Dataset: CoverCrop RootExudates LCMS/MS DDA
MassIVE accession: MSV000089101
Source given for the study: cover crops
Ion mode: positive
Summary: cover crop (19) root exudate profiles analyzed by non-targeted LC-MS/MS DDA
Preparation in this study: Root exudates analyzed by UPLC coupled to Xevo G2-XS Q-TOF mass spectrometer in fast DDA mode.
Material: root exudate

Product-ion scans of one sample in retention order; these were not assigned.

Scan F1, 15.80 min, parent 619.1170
**Main peaks (over 20%)** 158.964, 285.210, 312.327, 331.155, 406.180, 473.913, 556.417, 572.510, 602.348

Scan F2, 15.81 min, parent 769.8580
**Main peaks (over 20%)** 675.437, 769.866
**Other peaks (up to 20%)** 298.083, 351.221, 467.810, 703.274

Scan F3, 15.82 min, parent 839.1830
**Main peaks (over 20%)** 839.178
**Other peaks (up to 20%)** 322.969, 332.182, 357.071, 359.053, 418.935, 473.382, 573.411, 681.509, 753.454, 819.555

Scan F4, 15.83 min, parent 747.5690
**Main peaks (over 20%)** 747.575
**Other peaks (up to 20%)** 389.240, 390.180, 425.954, 519.375, 573.481, 591.404, 649.427, 702.444, 712.550, 733.260

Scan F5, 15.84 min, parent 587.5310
**Main peaks (over 20%)** 231.023, 291.039, 358.116, 419.089, 543.266

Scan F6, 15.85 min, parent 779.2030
**Main peaks (over 20%)** 226.952, 429.292, 457.126, 492.019, 603.612, 643.004, 723.491

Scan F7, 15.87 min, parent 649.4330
**Main peaks (over 20%)** 283.261, 302.056, 492.275, 613.559

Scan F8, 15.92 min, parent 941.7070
**Main peaks (over 20%)** 211.173, 518.945, 723.650, 785.554, 903.129, 941.714
**Other peaks (up to 20%)** 338.014, 531.205

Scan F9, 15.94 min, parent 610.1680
**Main peaks (over 20%)** 221.083, 267.003, 281.055, 355.067, 355.084, 356.080
**Other peaks (up to 20%)** 147.062, 282.072, 341.018, 357.072, 400.980, 400.992, 415.035, 416.050, 440.146, 468.129, 480.225, 546.040

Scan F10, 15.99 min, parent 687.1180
**Main peaks (over 20%)** 687.126
**Other peaks (up to 20%)** 59.056, 104.074, 272.173, 381.113, 467.312, 524.180, 529.414, 640.990

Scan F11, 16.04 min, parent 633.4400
**Main peaks (over 20%)** 207.022, 226.953, 250.919, 309.063, 321.178, 333.127, 412.891, 552.956, 574.378, 588.329, 588.452

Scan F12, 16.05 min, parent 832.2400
**Main peaks (over 20%)** 221.089, 281.055, 355.070
**Other peaks (up to 20%)** 222.072, 248.993, 282.046, 282.059, 295.102, 356.066, 356.079, 371.093, 415.034, 415.844, 429.075, 429.095, 495.832, 503.108, 832.248

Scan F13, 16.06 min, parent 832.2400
**Main peaks (over 20%)** 221.090, 281.051, 355.070, 355.082, 356.074, 429.090, 832.241
**Other peaks (up to 20%)** 222.088, 267.002, 282.056, 295.115, 341.020, 369.119, 430.096, 437.330, 503.108, 577.128, 675.535

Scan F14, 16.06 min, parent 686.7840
**Main peaks (over 20%)** 686.781
**Other peaks (up to 20%)** 133.086, 256.206, 302.175, 305.173, 485.298, 595.336, 646.524, 651.527

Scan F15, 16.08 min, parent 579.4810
**Main peaks (over 20%)** 64.981, 191.106, 222.963, 308.159, 309.235, 311.160, 437.364, 469.367, 505.235

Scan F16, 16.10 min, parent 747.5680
**Main peaks (over 20%)** 400.246, 460.408, 491.341, 595.091, 609.387, 666.979

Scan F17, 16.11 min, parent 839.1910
**Main peaks (over 20%)** 839.186
**Other peaks (up to 20%)** 285.041, 359.062, 432.079, 532.989, 557.522, 636.062, 748.976, 755.378, 823.658

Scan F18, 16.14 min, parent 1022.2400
**Main peaks (over 20%)** 230.111, 635.579, 700.042, 785.948, 824.594, 948.621

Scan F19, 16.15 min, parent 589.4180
**Main peaks (over 20%)** 589.424
**Other peaks (up to 20%)** 124.086, 243.151, 250.899, 272.157, 291.227, 332.094, 490.480

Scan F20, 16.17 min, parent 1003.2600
**Main peaks (over 20%)** 1003.246
**Other peaks (up to 20%)** 80.954, 226.951, 373.097, 373.122, 374.111, 446.112, 481.410, 505.106, 510.282, 579.519, 742.003, 749.363, 808.193, 891.029, 901.949, 971.777, 984.206

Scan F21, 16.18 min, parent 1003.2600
**Main peaks (over 20%)** 1003.245
**Other peaks (up to 20%)** 430.082, 431.082, 448.118, 571.146, 822.852, 904.915, 967.709

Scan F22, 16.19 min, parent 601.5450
**Main peaks (over 20%)** 117.093, 199.102, 205.083, 289.107, 469.284, 509.329, 524.348, 561.501, 589.815

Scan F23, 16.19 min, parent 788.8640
**Main peaks (over 20%)** 788.863
**Other peaks (up to 20%)** 207.016, 263.080, 279.096, 374.278, 385.265, 396.032, 510.474, 521.438, 551.928, 729.499, 738.134

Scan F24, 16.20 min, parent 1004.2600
**Main peaks (over 20%)** 1004.246
**Other peaks (up to 20%)** 309.280, 348.956, 477.946, 532.035, 600.000, 715.086, 800.223, 914.719

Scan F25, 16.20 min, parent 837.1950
**Main peaks (over 20%)** 837.204
**Other peaks (up to 20%)** 175.132, 280.019, 282.055, 299.118, 356.067, 357.069, 358.075, 359.086, 397.090, 432.100, 452.753, 507.119, 545.377, 581.130, 606.425, 777.484, 803.870

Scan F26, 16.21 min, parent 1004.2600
**Main peaks (over 20%)** 645.938, 805.522, 875.095

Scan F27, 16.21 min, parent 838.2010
**Main peaks (over 20%)** 838.194
**Other peaks (up to 20%)** 290.232, 327.162, 357.068, 419.020, 432.088, 465.962, 619.011, 751.881, 822.934, 836.380

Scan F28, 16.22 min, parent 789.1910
**Main peaks (over 20%)** 789.197
**Other peaks (up to 20%)** 284.233, 314.141, 371.105, 435.261, 551.821, 574.774, 764.359, 770.846, 784.360

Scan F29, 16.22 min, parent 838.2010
**Main peaks (over 20%)** 838.199
**Other peaks (up to 20%)** 223.065, 282.992, 345.019, 356.070, 357.073, 358.060, 359.063, 373.102, 581.118, 687.604, 751.731, 823.387

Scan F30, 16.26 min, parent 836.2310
**Main peaks (over 20%)** 223.084, 224.092, 243.157, 283.058, 319.295, 355.073, 355.091, 356.063, 357.073, 358.077, 430.101, 433.096, 490.026, 528.029, 573.974, 801.641
**Other peaks (up to 20%)** 221.083, 767.926

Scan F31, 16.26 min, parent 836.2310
**Main peaks (over 20%)** 281.059, 282.052, 284.057, 285.057, 286.795, 341.021, 355.067, 356.068, 357.074, 505.121, 580.128, 650.019
**Other peaks (up to 20%)** 371.091, 371.105, 493.052, 513.963, 662.107, 751.555

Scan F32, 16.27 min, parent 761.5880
**Main peaks (over 20%)** 761.596
**Other peaks (up to 20%)** 175.109, 221.082, 408.287, 448.388, 481.940, 492.340, 505.101, 564.828, 573.473, 609.249, 669.444, 677.471

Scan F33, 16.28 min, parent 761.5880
**Main peaks (over 20%)** 761.584
**Other peaks (up to 20%)** 198.994, 211.093, 454.110, 541.472, 641.490, 669.472, 670.444

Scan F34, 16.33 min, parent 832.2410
**Main peaks (over 20%)** 281.049, 355.070
**Other peaks (up to 20%)** 221.088, 281.061, 295.103, 341.016, 356.076, 357.073, 415.032, 415.043, 429.092, 430.099, 503.096, 503.119, 504.101, 504.113, 577.132, 832.236

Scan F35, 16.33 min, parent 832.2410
**Main peaks (over 20%)** 221.089, 355.072, 832.248
**Other peaks (up to 20%)** 147.062, 147.071, 221.079, 281.049, 282.060, 295.109, 341.026, 356.072, 415.035, 429.093, 430.086, 503.110, 504.110, 577.126, 578.132

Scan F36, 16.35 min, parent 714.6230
**Main peaks (over 20%)** 262.701, 410.518, 413.107, 429.100

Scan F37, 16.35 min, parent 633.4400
**Main peaks (over 20%)** 205.041, 218.912, 259.098, 310.875, 326.910, 432.288, 481.129, 552.956, 614.636, 615.145

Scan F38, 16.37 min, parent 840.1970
**Main peaks (over 20%)** 840.194
**Other peaks (up to 20%)** 380.991, 456.527, 570.055, 671.011, 769.158, 800.975, 803.481

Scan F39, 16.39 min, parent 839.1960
**Main peaks (over 20%)** 839.203
**Other peaks (up to 20%)** 223.094, 420.024, 438.282, 502.443, 505.053, 578.984, 658.270, 709.677, 722.983, 767.898, 771.512

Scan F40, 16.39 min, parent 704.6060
**Main peaks (over 20%)** 704.616
**Other peaks (up to 20%)** 243.055, 371.741, 373.172, 441.043, 496.289, 505.319, 547.251, 589.429, 659.269, 675.359

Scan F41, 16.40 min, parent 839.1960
**Main peaks (over 20%)** 839.204
**Other peaks (up to 20%)** 73.044, 218.883, 269.052, 357.064, 357.187, 530.404, 539.026, 583.665, 755.512, 803.427

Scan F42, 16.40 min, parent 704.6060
**Main peaks (over 20%)** 463.263, 527.138, 591.319, 608.404, 677.381, 677.469, 691.448

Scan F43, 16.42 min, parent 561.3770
**Main peaks (over 20%)** 231.107, 297.067, 479.964, 514.422, 517.249, 521.249

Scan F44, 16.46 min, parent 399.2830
**Main peaks (over 20%)** 210.077, 245.074, 341.193, 399.279

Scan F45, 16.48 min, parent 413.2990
**Main peaks (over 20%)** 179.069, 192.958, 219.043, 226.961, 285.091, 286.190, 299.082

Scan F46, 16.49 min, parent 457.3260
**Main peaks (over 20%)** 177.132, 233.042, 262.144, 297.188, 417.987, 419.292, 430.192

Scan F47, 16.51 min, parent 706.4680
**Main peaks (over 20%)** 289.148, 350.976, 371.252, 397.064, 418.996, 441.294, 443.506, 540.265, 570.932, 638.951, 645.932, 665.486, 684.474, 684.617

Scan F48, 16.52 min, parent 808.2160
**Main peaks (over 20%)** 709.673, 808.223
**Other peaks (up to 20%)** 264.932, 410.900, 517.067, 605.943, 713.193, 740.519, 751.520

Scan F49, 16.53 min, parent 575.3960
**Main peaks (over 20%)** 98.926, 108.970, 198.959, 207.105, 227.944, 239.068, 241.056, 243.938, 245.094, 268.971, 304.979, 362.863, 462.900, 535.442

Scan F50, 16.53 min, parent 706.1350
**Main peaks (over 20%)** 706.142
**Other peaks (up to 20%)** 221.138, 282.991, 386.961, 509.061, 570.099, 660.452, 673.520, 684.843, 694.253

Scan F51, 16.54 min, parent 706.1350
**Main peaks (over 20%)** 706.139
**Other peaks (up to 20%)** 220.936, 235.011, 248.179, 305.914, 350.887, 404.906, 455.150, 490.920, 517.879, 525.174, 526.902, 547.031, 552.740, 624.776, 624.851, 665.887, 692.089

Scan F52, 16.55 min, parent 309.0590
**Main peaks (over 20%)** 144.983, 168.986, 186.012, 210.007, 210.018, 211.006, 227.035, 268.062
**Other peaks (up to 20%)** 103.956, 120.986, 122.090, 186.000, 212.004, 228.038, 251.035, 269.053, 269.067, 269.155

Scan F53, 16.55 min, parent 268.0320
**Main peaks (over 20%)** 103.957, 144.986, 168.982, 186.011, 210.009, 211.007, 227.038
**Other peaks (up to 20%)** 120.985, 127.953, 128.956, 130.967, 141.973, 142.971, 145.033, 185.974, 188.010, 212.000, 228.038

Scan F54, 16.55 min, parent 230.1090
**Main peaks (over 20%)** 148.089
**Other peaks (up to 20%)** 80.050, 102.952, 106.063, 107.059, 107.072, 124.086, 131.056, 131.062, 132.063, 149.068, 149.078, 172.084, 172.099, 173.089, 189.115, 189.126, 197.090

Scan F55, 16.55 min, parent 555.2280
**Main peaks (over 20%)** 268.058, 268.069, 309.093
**Other peaks (up to 20%)** 107.971, 214.915, 268.081, 269.058, 298.866, 310.090, 417.160, 432.960, 433.270, 433.773, 434.119, 439.762, 452.355, 472.934, 522.124

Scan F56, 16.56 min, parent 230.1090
**Main peaks (over 20%)** 148.086, 148.095
**Other peaks (up to 20%)** 80.053, 80.059, 93.896, 107.062, 124.090, 125.100, 131.061, 131.069, 147.078, 147.088, 149.069, 149.081, 153.037, 172.092, 189.119, 213.120

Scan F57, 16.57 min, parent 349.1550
**Main peaks (over 20%)** 98.971, 103.954, 204.891, 217.863, 218.848, 218.888, 220.894, 225.843, 228.231, 232.852, 244.856, 256.867, 264.928, 268.074, 288.034, 326.793, 327.799, 331.167

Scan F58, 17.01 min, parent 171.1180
**Main peaks (over 20%)** 71.932, 72.943, 84.961, 89.939, 89.947, 112.958
**Other peaks (up to 20%)** 71.924, 72.937, 88.982, 112.946, 157.097, 158.071, 171.115
